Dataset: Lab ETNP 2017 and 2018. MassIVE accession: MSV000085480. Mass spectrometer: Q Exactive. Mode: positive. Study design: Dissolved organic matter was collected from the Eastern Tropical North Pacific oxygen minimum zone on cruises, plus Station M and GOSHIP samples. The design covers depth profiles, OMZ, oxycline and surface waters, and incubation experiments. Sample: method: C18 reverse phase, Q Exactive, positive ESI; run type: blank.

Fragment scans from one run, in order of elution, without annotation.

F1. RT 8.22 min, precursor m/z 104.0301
peaks:
- [78.9684, 5]
- [81.0145, 100]
- [90.0197, 60]
- [101.9850, 3]

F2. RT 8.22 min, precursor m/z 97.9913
peaks:
- [93.5654, 100]

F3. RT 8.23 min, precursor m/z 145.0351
peaks:
- [81.0145, 20]
- [90.0196, 11]
- [97.0077, 11]
- [100.1121, 12]
- [104.0085, 3]
- [121.9662, 8]
- [122.0192, 100]
- [145.0353, 6]

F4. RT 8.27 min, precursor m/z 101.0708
peaks:
- [83.0494, 6]
- [97.8748, 5]
- [101.0710, 100]

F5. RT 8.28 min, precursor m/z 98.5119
peaks:
- [79.0545, 80]
- [81.0700, 100]

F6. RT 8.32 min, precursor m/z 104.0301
peaks:
- [78.9683, 5]
- [80.0159, 2]
- [81.0145, 100]
- [90.0196, 57]
- [99.0247, 3]
- [101.9841, 3]

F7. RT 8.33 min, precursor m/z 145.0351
peaks:
- [78.9973, 2]
- [81.0145, 21]
- [90.0196, 10]
- [97.0076, 11]
- [100.1120, 12]
- [104.0086, 2]
- [121.9662, 7]
- [122.0192, 100]
- [145.0351, 6]

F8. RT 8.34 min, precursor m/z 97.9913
peaks:
- [85.0528, 71]
- [97.9913, 100]

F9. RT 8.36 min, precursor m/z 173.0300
peaks:
- [97.0076, 3]
- [99.0032, 13]
- [100.1120, 2]
- [122.0192, 64]
- [128.1432, 2]
- [132.0035, 15]
- [145.0353, 3]
- [150.0141, 100]
- [173.0303, 5]

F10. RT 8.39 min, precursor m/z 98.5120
peaks:
- [81.0702, 100]

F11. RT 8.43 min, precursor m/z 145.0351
peaks:
- [81.0144, 20]
- [90.0196, 11]
- [97.0076, 11]
- [100.1120, 12]
- [104.0086, 3]
- [121.9661, 7]
- [122.0192, 100]
- [145.0351, 5]

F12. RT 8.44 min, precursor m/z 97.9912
peaks:
- [93.8887, 100]
